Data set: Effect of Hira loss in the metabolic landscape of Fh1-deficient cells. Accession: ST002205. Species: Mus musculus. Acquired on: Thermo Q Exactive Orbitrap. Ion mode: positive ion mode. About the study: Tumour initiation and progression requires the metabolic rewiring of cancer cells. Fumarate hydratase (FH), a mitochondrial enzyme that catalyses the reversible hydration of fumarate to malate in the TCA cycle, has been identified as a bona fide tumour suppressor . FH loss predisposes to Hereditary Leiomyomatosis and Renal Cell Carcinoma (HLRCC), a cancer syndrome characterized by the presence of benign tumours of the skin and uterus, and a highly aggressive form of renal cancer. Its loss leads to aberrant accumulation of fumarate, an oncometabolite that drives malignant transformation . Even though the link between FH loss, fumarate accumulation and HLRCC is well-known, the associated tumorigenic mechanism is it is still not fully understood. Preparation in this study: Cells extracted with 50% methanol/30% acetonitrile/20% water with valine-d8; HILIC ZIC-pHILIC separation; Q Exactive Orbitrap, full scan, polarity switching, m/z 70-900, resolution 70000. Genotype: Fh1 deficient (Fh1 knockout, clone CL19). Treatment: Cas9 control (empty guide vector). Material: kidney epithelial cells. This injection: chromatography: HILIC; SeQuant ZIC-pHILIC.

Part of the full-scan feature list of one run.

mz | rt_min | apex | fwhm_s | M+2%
83.060 | 10.23 | 6.2e6 | 5 | -
250.051 | 10.23 | 3.5e6 | 16 | -
118.061 | 10.23 | 2.4e6 | 9 | -
212.087 | 10.25 | 4.2e6 | 30 | -
79.021 | 10.27 | 3.0e6 | 10 | -
559.157 | 10.33 | 5.5e6 | 9 | -
76.039 | 10.33 | 2.9e6 | 7 | -
348.070 | 10.37 | 4.8e6 | 13 | -
212.084 | 10.37 | 4.4e6 | 71 | -
519.178 | 10.38 | 2.5e7 | 20 | 8
104.070 | 10.38 | 1.1e7 | 12 | -
308.090 | 10.40 | 1.8e8 | 18 | 4
216.063 | 10.40 | 1.7e7 | 9 | -
427.150 | 10.40 | 4.9e6 | 10 | -
665.118 | 10.40 | 2.9e6 | 18 | -
104.070 | 10.44 | 9.8e6 | 5 | -
332.561 | 10.44 | 6.8e6 | 17 | -
102.055 | 10.44 | 2.7e6 | 7 | -
664.115 | 10.46 | 1.2e7 | 17 | -
212.105 | 10.46 | 3.5e6 | 32 | -
148.060 | 10.48 | 1.6e8 | 10 | 1
359.147 | 10.48 | 4.4e6 | 12 | -
84.044 | 10.48 | 4.1e6 | 8 | -
84.044 | 10.54 | 5.1e6 | 5 | -
101.071 | 10.56 | 2.6e7 | 9 | -
104.070 | 10.56 | 2.4e7 | 7 | -
112.087 | 10.56 | 1.6e7 | 36 | 11
83.060 | 10.56 | 1.0e7 | 20 | -
124.087 | 10.56 | 5.2e6 | 9 | -
102.055 | 10.56 | 5.1e6 | 7 | -
79.021 | 10.56 | 4.7e6 | 6 | -
90.091 | 10.56 | 4.6e6 | 12 | -
123.055 | 10.56 | 3.5e6 | 37 | -
88.076 | 10.56 | 3.5e6 | 9 | -
330.072 | 10.56 | 3.2e6 | 35 | -
106.050 | 10.56 | 2.9e6 | 7 | -
74.097 | 10.56 | 2.6e6 | 36 | -
136.112 | 10.56 | 2.4e6 | 274 | -
176.103 | 10.60 | 1.5e7 | 10 | -
159.076 | 10.60 | 7.4e6 | 9 | -
130.050 | 10.65 | 9.6e6 | 8 | -
104.070 | 10.69 | 1.3e7 | 12 | -
83.060 | 10.69 | 5.8e6 | 8 | -
124.087 | 10.71 | 4.4e6 | 54 | -
143.081 | 10.71 | 3.0e6 | 142 | -
83.060 | 10.92 | 5.9e6 | 34 | -
184.084 | 10.94 | 3.6e6 | 27 | -
125.000 | 10.94 | 3.5e6 | 24 | -
184.064 | 10.96 | 1.1e7 | 14 | -
428.178 | 10.96 | 4.0e6 | 9 | -
184.062 | 10.96 | 3.1e6 | 14 | -
395.160 | 10.98 | 4.2e7 | 31 | 2
245.113 | 10.98 | 6.7e6 | 12 | -
578.226 | 10.98 | 4.6e6 | 17 | -
456.200 | 10.98 | 2.5e6 | 12 | -
184.073 | 11.00 | 1.4e9 | 29 | -
262.050 | 11.00 | 3.6e7 | 49 | -
368.142 | 11.00 | 7.1e6 | 24 | -
427.105 | 11.00 | 6.1e6 | 23 | -
101.071 | 11.02 | 1.2e7 | 22 | -
185.071 | 11.02 | 4.8e6 | 29 | -
186.077 | 11.06 | 1.1e7 | 28 | -
184.080 | 11.06 | 8.7e6 | 23 | -
184.065 | 11.06 | 8.4e6 | 23 | -
206.055 | 11.06 | 6.1e6 | 37 | -
473.138 | 11.10 | 2.4e6 | 25 | -
367.139 | 11.14 | 6.7e7 | 23 | -
417.142 | 11.16 | 2.4e6 | 27 | -
104.107 | 11.19 | 1.5e8 | 5 | -
231.097 | 11.25 | 3.2e6 | 9 | -
104.071 | 11.31 | 7.8e6 | 10 | -
83.060 | 11.33 | 6.0e6 | 6 | -
79.021 | 11.33 | 3.1e6 | 45 | -
445.164 | 11.35 | 3.3e6 | 22 | 5
122.071 | 11.37 | 2.7e6 | 7 | -
234.077 | 11.39 | 1.6e7 | 20 | 5
399.144 | 11.39 | 9.3e6 | 17 | 5
95.060 | 11.39 | 4.7e6 | 30 | -
265.111 | 11.44 | 2.7e7 | 16 | 4
104.107 | 11.44 | 8.3e6 | 6 | -
122.071 | 11.46 | 3.2e6 | 12 | -
112.087 | 11.48 | 5.9e6 | 8 | -
83.060 | 11.50 | 4.6e6 | 5 | -
212.043 | 11.54 | 2.5e7 | 8 | 1
608.088 | 11.54 | 5.2e6 | 9 | 9
423.130 | 11.54 | 2.6e6 | 8 | -
124.087 | 11.64 | 4.2e6 | 7 | -
147.076 | 11.64 | 4.2e6 | 10 | -
101.071 | 11.66 | 1.1e7 | 39 | -
335.073 | 11.72 | 6.5e6 | 8 | 3
83.060 | 11.75 | 4.9e6 | 14 | -
124.087 | 11.75 | 3.7e6 | 12 | -
144.982 | 11.77 | 3.6e6 | 122 | -
104.070 | 11.79 | 9.4e6 | 31 | -
112.087 | 11.79 | 6.7e6 | 39 | -
399.144 | 11.79 | 5.7e6 | 16 | -
156.077 | 11.79 | 2.7e6 | 15 | -
146.165 | 11.79 | 2.7e6 | 8 | -
83.060 | 11.87 | 4.4e6 | 5 | -
639.123 | 11.89 | 2.8e6 | 8 | -
147.076 | 11.91 | 4.8e6 | 31 | -
428.036 | 11.93 | 4.9e6 | 15 | 3
79.021 | 11.93 | 2.5e6 | 16 | -
104.070 | 12.08 | 6.0e6 | 8 | -
83.060 | 12.08 | 5.5e6 | 17 | -
124.087 | 12.08 | 4.0e6 | 14 | -
95.060 | 12.08 | 3.3e6 | 24 | -
79.021 | 12.08 | 2.9e6 | 13 | -
144.982 | 12.16 | 3.8e6 | 52 | 47
291.129 | 12.33 | 3.2e7 | 8 | 1
79.021 | 12.33 | 2.6e6 | 9 | -
242.642 | 12.35 | 1.1e7 | 10 | -
584.088 | 12.35 | 3.0e6 | 9 | 7
212.084 | 12.35 | 2.9e6 | 232 | -
104.070 | 12.41 | 6.1e6 | 21 | -
101.071 | 12.43 | 9.3e6 | 12 | -
83.060 | 12.43 | 5.4e6 | 17 | -
147.076 | 12.43 | 3.1e6 | 10 | -
79.021 | 12.45 | 2.8e6 | 9 | -
112.087 | 12.47 | 4.5e6 | 7 | -
147.076 | 12.51 | 3.2e6 | 81 | -
79.021 | 12.57 | 3.8e6 | 9 | -
95.060 | 12.57 | 3.7e6 | 16 | -
290.145 | 12.57 | 2.5e6 | 8 | -
104.071 | 12.63 | 7.2e6 | 14 | -
112.087 | 12.63 | 5.9e6 | 16 | -
83.060 | 12.63 | 5.4e6 | 17 | -
124.087 | 12.63 | 3.9e6 | 17 | -
88.076 | 12.63 | 2.6e6 | 15 | -
90.091 | 12.63 | 2.4e6 | 42 | -
95.060 | 12.64 | 3.7e6 | 8 | -
79.021 | 12.64 | 3.5e6 | 9 | -
212.087 | 12.66 | 2.4e6 | 89 | -
212.106 | 12.68 | 2.9e6 | 342 | -
508.002 | 12.74 | 5.4e6 | 23 | -
203.150 | 12.76 | 5.7e6 | 15 | -
104.071 | 12.86 | 6.9e6 | 15 | -
95.060 | 12.86 | 3.7e6 | 22 | -
238.038 | 12.96 | 1.6e7 | 8 | 3
79.021 | 13.11 | 3.4e6 | 16 | -
137.071 | 13.13 | 2.9e8 | 13 | -
138.074 | 13.13 | 2.2e7 | 13 | -
104.071 | 13.21 | 8.0e6 | 10 | -
112.087 | 13.21 | 6.7e6 | 44 | -
83.060 | 13.21 | 6.2e6 | 34 | -
95.060 | 13.21 | 4.4e6 | 6 | -
90.091 | 13.21 | 2.5e6 | 30 | -
88.076 | 13.21 | 2.5e6 | 26 | -
263.087 | 13.21 | 2.4e6 | 7 | -
124.087 | 13.23 | 3.5e6 | 7 | -
95.060 | 13.31 | 3.5e6 | 11 | -
79.021 | 13.31 | 3.0e6 | 7 | -
357.249 | 13.31 | 2.6e6 | 14 | -
189.160 | 13.36 | 9.6e6 | 12 | -
104.071 | 13.44 | 6.0e6 | 7 | -
144.982 | 13.46 | 3.1e6 | 137 | -
79.021 | 13.60 | 2.7e6 | 25 | -
104.071 | 13.68 | 6.5e6 | 16 | -
124.087 | 13.77 | 2.8e6 | 12 | -
161.128 | 13.89 | 3.0e6 | 13 | -
424.101 | 13.91 | 8.9e6 | 8 | 4
101.071 | 13.95 | 1.0e7 | 40 | -
104.071 | 13.95 | 9.0e6 | 18 | -
112.087 | 13.95 | 7.7e6 | 19 | -
79.021 | 13.95 | 3.9e6 | 9 | -
88.076 | 13.95 | 2.5e6 | 68 | -
83.060 | 14.07 | 5.2e6 | 32 | -
95.060 | 14.07 | 4.5e6 | 43 | -
124.087 | 14.09 | 3.4e6 | 13 | -
246.181 | 14.16 | 1.5e7 | 12 | -
83.060 | 14.22 | 3.9e6 | 27 | -
143.081 | 14.32 | 2.4e6 | 76 | -
79.021 | 14.34 | 2.6e6 | 7 | -
104.071 | 14.46 | 8.3e6 | 20 | -
79.021 | 14.46 | 3.4e6 | 13 | -
95.060 | 14.57 | 3.2e6 | 12 | -
101.071 | 14.67 | 7.4e6 | 9 | -
83.060 | 14.69 | 3.7e6 | 12 | -
147.113 | 14.71 | 2.6e7 | 13 | -
358.200 | 14.71 | 1.2e7 | 11 | 5
130.086 | 14.71 | 9.1e6 | 14 | -
423.182 | 14.71 | 5.3e6 | 37 | 7
101.071 | 14.77 | 7.2e6 | 20 | -
112.087 | 14.77 | 6.6e6 | 18 | -
104.070 | 14.79 | 7.2e6 | 6 | -
124.087 | 14.81 | 2.6e6 | 18 | -
112.087 | 14.88 | 6.2e6 | 11 | -
95.060 | 14.88 | 4.1e6 | 5 | -
104.071 | 14.90 | 7.5e6 | 18 | -
83.060 | 14.90 | 4.0e6 | 40 | -
79.021 | 14.90 | 3.3e6 | 55 | -
112.087 | 14.92 | 5.6e6 | 7 | -
95.060 | 14.94 | 3.8e6 | 50 | -
327.008 | 14.98 | 1.8e7 | 414 | -
329.004 | 14.98 | 1.7e7 | 412 | 31
175.119 | 15.04 | 1.6e8 | 15 | -
386.206 | 15.04 | 1.3e7 | 14 | 3
112.087 | 15.10 | 6.2e6 | 23 | -
124.087 | 15.10 | 2.6e6 | 6 | -
144.982 | 15.18 | 2.5e6 | 106 | -
124.087 | 15.22 | 2.8e6 | 11 | -
104.071 | 15.26 | 6.4e6 | 6 | -
101.071 | 15.53 | 6.1e6 | 12 | -
104.071 | 15.55 | 6.8e6 | 20 | -
112.087 | 15.55 | 5.8e6 | 6 | -
79.021 | 15.61 | 3.2e6 | 22 | -
83.060 | 15.65 | 3.4e6 | 45 | -
104.071 | 15.84 | 7.7e6 | 18 | -
101.071 | 15.84 | 7.6e6 | 38 | -
124.087 | 15.84 | 2.6e6 | 12 | -
95.060 | 15.92 | 4.6e6 | 15 | -
146.165 | 16.11 | 3.2e6 | 15 | -
124.087 | 16.11 | 2.5e6 | 12 | -
104.071 | 16.13 | 5.7e6 | 16 | -
101.071 | 16.23 | 5.7e6 | 14 | -
83.060 | 16.33 | 2.6e6 | 5 | -
445.164 | 16.43 | 2.7e6 | 38 | -
104.071 | 16.45 | 4.8e6 | 18 | -
95.060 | 16.45 | 4.3e6 | 32 | -
83.060 | 16.45 | 3.0e6 | 8 | -
250.051 | 16.57 | 5.6e6 | 25 | 7
112.087 | 16.59 | 7.3e6 | 68 | -
101.071 | 16.59 | 6.5e6 | 15 | -
79.021 | 16.59 | 4.4e6 | 47 | 7
83.060 | 16.59 | 3.7e6 | 32 | -
234.077 | 16.62 | 2.5e7 | 67 | -
79.021 | 16.74 | 2.6e6 | 13 | -
274.935 | 16.78 | 2.9e6 | 16 | -
632.847 | 16.80 | 7.5e6 | 11 | 4
212.033 | 16.80 | 7.1e6 | 14 | 5
694.847 | 16.80 | 3.9e6 | 11 | -
358.918 | 16.80 | 3.7e6 | 14 | -
128.958 | 16.80 | 3.3e6 | 15 | -
296.918 | 16.82 | 2.5e7 | 14 | 2
464.882 | 16.82 | 1.2e7 | 13 | -
526.883 | 16.82 | 1.0e7 | 13 | 4
548.865 | 16.82 | 9.0e6 | 11 | 5
610.865 | 16.82 | 4.3e6 | 13 | 6
105.042 | 16.82 | 3.0e6 | 11 | -
884.793 | 16.82 | 2.8e6 | 9 | -
234.918 | 16.84 | 1.0e8 | 14 | 1
274.910 | 16.84 | 7.0e7 | 14 | 2
318.900 | 16.84 | 3.9e7 | 13 | 2
340.882 | 16.84 | 3.0e7 | 13 | 2
402.882 | 16.84 | 1.9e7 | 11 | 3
380.874 | 16.84 | 1.8e7 | 11 | 2
380.900 | 16.84 | 1.5e7 | 13 | 3
446.846 | 16.84 | 1.3e7 | 11 | 3
424.864 | 16.84 | 1.3e7 | 11 | 2
486.864 | 16.84 | 1.0e7 | 11 | 3
570.847 | 16.84 | 7.1e6 | 11 | -
212.936 | 16.84 | 7.0e6 | 14 | -
486.838 | 16.84 | 7.0e6 | 11 | 4
552.810 | 16.84 | 6.8e6 | 10 | 4
358.892 | 16.84 | 5.6e6 | 10 | -
508.846 | 16.84 | 5.5e6 | 11 | 2
654.829 | 16.84 | 5.4e6 | 10 | -
314.902 | 16.84 | 5.3e6 | 13 | -
592.828 | 16.84 | 4.3e6 | 11 | 3
800.811 | 16.84 | 4.1e6 | 10 | 3
530.828 | 16.84 | 3.8e6 | 10 | -
676.810 | 16.84 | 3.6e6 | 10 | 7
106.972 | 16.84 | 3.3e6 | 15 | -
614.810 | 16.84 | 3.2e6 | 10 | 3
738.811 | 16.84 | 3.0e6 | 10 | -
636.792 | 16.84 | 2.8e6 | 10 | -
420.867 | 16.84 | 2.6e6 | 10 | -
128.953 | 16.86 | 4.7e8 | 16 | 1
168.946 | 16.86 | 8.3e7 | 14 | 1
252.928 | 16.86 | 1.5e7 | 14 | -
208.938 | 16.86 | 1.2e7 | 14 | -
716.829 | 16.86 | 5.4e6 | 10 | -
592.802 | 16.86 | 2.5e6 | 10 | -
78.956 | 16.89 | 2.6e6 | 5 | -
396.848 | 16.93 | 3.7e6 | 7 | -
290.884 | 16.95 | 1.2e7 | 8 | 6
334.874 | 16.95 | 6.4e6 | 8 | 7
356.855 | 16.95 | 5.1e6 | 7 | 8
396.874 | 16.95 | 2.9e6 | 8 | 6
418.856 | 16.95 | 2.9e6 | 8 | -
250.891 | 16.97 | 1.9e7 | 9 | 7
312.892 | 16.97 | 4.3e6 | 9 | 8
268.902 | 16.97 | 3.2e6 | 9 | -
144.927 | 16.99 | 8.2e7 | 12 | 7
184.920 | 16.99 | 1.7e7 | 9 | 7
78.956 | 17.01 | 1.0e7 | 10 | -
266.865 | 17.01 | 9.1e6 | 8 | 14
306.858 | 17.01 | 4.6e6 | 8 | -
350.848 | 17.01 | 3.1e6 | 7 | -
200.894 | 17.03 | 7.7e6 | 9 | -
94.930 | 17.05 | 5.5e6 | 12 | -
282.839 | 17.05 | 3.5e6 | 9 | -
160.901 | 17.07 | 3.5e7 | 9 | 14
176.875 | 17.09 | 7.9e6 | 8 | 21
101.071 | 17.09 | 2.8e6 | 9 | -
250.051 | 17.15 | 3.0e7 | 29 | 9
79.021 | 17.20 | 3.4e6 | 28 | -
95.060 | 17.20 | 2.9e6 | 16 | -
101.071 | 17.28 | 4.4e6 | 7 | -
95.060 | 17.30 | 3.4e6 | 9 | -
112.087 | 17.34 | 5.5e6 | 41 | -
79.021 | 17.38 | 3.1e6 | 11 | -
79.021 | 17.54 | 3.6e6 | 9 | -
101.071 | 17.56 | 4.1e6 | 13 | -
79.021 | 17.62 | 3.7e6 | 9 | -
112.087 | 17.72 | 5.5e6 | 18 | -
101.071 | 17.81 | 4.1e6 | 8 | -
104.071 | 17.83 | 3.4e6 | 43 | -
79.021 | 17.83 | 3.1e6 | 12 | -
146.165 | 17.95 | 1.6e7 | 138 | -
79.021 | 17.99 | 3.3e6 | 8 | -
112.087 | 18.01 | 5.6e6 | 6 | -
112.087 | 18.11 | 8.4e6 | 26 | -
104.071 | 18.11 | 4.1e6 | 15 | -
101.071 | 18.13 | 4.6e6 | 18 | -
79.021 | 18.15 | 4.2e6 | 12 | -
83.060 | 18.15 | 2.5e6 | 9 | -
79.021 | 18.25 | 4.1e6 | 5 | -
83.060 | 18.39 | 3.0e6 | 11 | -
101.071 | 18.41 | 6.4e6 | 5 | -
79.021 | 18.41 | 6.1e6 | 19 | -
104.071 | 18.41 | 5.6e6 | 14 | -
95.060 | 18.41 | 5.2e6 | 51 | -
88.076 | 18.41 | 2.5e6 | 25 | -
136.112 | 18.41 | 2.5e6 | 165 | -
271.143 | 18.44 | 9.3e6 | 20 | 5
101.071 | 18.48 | 3.5e6 | 5 | -
112.087 | 18.52 | 5.5e6 | 21 | -
104.071 | 18.52 | 3.2e6 | 7 | -
112.087 | 18.82 | 6.3e6 | 7 | -
79.021 | 18.82 | 4.5e6 | 6 | -
101.071 | 18.82 | 4.3e6 | 20 | -
112.087 | 19.02 | 6.1e6 | 11 | -
79.021 | 19.02 | 4.4e6 | 14 | -
101.071 | 19.02 | 4.1e6 | 11 | -
104.071 | 19.02 | 4.1e6 | 22 | -
95.060 | 19.11 | 3.0e6 | 6 | -
104.071 | 19.15 | 3.9e6 | 14 | -
101.071 | 19.17 | 3.4e6 | 11 | -
112.087 | 19.19 | 5.3e6 | 14 | -
79.021 | 19.19 | 4.1e6 | 38 | -
95.060 | 19.19 | 3.3e6 | 5 | -
112.087 | 19.35 | 5.1e6 | 8 | -
104.070 | 19.37 | 3.5e6 | 21 | -
445.164 | 19.45 | 6.1e6 | 129 | -
95.060 | 19.45 | 3.0e6 | 21 | -
423.182 | 19.51 | 3.7e6 | 76 | -
101.071 | 19.59 | 2.9e6 | 22 | -
112.087 | 19.70 | 4.3e6 | 19 | -
79.021 | 19.84 | 5.3e6 | 8 | -
104.070 | 20.32 | 2.6e6 | 7 | -
104.070 | 20.45 | 3.2e6 | 6 | -
423.182 | 20.49 | 3.4e6 | 34 | 11
101.071 | 20.49 | 2.6e6 | 14 | -
95.060 | 20.49 | 2.5e6 | 11 | -
212.095 | 20.55 | 4.3e8 | 65 | 4
112.087 | 20.55 | 1.3e7 | 6 | -
194.084 | 20.55 | 1.2e7 | 55 | 4
146.165 | 20.55 | 1.1e7 | 40 | -
104.070 | 20.55 | 8.7e6 | 19 | -
95.060 | 20.55 | 6.2e6 | 14 | -
101.071 | 20.55 | 6.1e6 | 5 | -
79.021 | 20.55 | 5.8e6 | 9 | -
199.169 | 20.55 | 4.8e6 | 285 | -
88.076 | 20.55 | 2.9e6 | 13 | -
102.128 | 20.55 | 2.6e6 | 44 | -
90.091 | 20.55 | 2.5e6 | 40 | -
112.087 | 20.71 | 6.2e6 | 13 | -
79.021 | 20.77 | 3.9e6 | 19 | -
304.248 | 20.79 | 6.4e6 | 267 | -
287.221 | 20.79 | 2.6e6 | 263 | -
124.087 | 20.95 | 2.5e6 | 39 | -
95.060 | 20.97 | 4.2e6 | 20 | -
276.195 | 20.97 | 3.9e6 | 28 | -
79.021 | 21.04 | 3.0e6 | 7 | -
101.071 | 21.06 | 3.7e6 | 19 | -
124.087 | 21.10 | 2.4e6 | 9 | -
95.060 | 21.12 | 4.7e6 | 96 | -
104.071 | 21.12 | 4.6e6 | 34 | -
101.071 | 21.12 | 4.2e6 | 8 | -
112.087 | 21.14 | 7.2e6 | 28 | -
146.165 | 21.22 | 5.7e6 | 18 | -
101.071 | 21.32 | 4.0e6 | 8 | -
79.021 | 21.36 | 2.7e6 | 12 | -
112.087 | 21.44 | 6.9e6 | 77 | -
104.071 | 21.59 | 3.8e6 | 13 | -
124.087 | 21.59 | 2.6e6 | 26 | -
79.021 | 21.65 | 2.5e6 | 6 | -
79.021 | 21.75 | 2.9e6 | 5 | -
101.071 | 21.81 | 6.8e6 | 32 | -
79.021 | 21.83 | 3.1e6 | 9 | -
143.081 | 21.99 | 3.6e6 | 64 | -
79.021 | 21.99 | 3.4e6 | 11 | -
88.076 | 21.99 | 2.4e6 | 21 | -
79.021 | 22.17 | 3.3e6 | 18 | -
146.165 | 22.17 | 2.8e6 | 50 | -
101.071 | 22.52 | 1.0e7 | 48 | -
104.071 | 22.89 | 5.2e6 | 25 | -
143.081 | 22.89 | 4.1e6 | 48 | -
95.060 | 22.89 | 3.7e6 | 13 | -
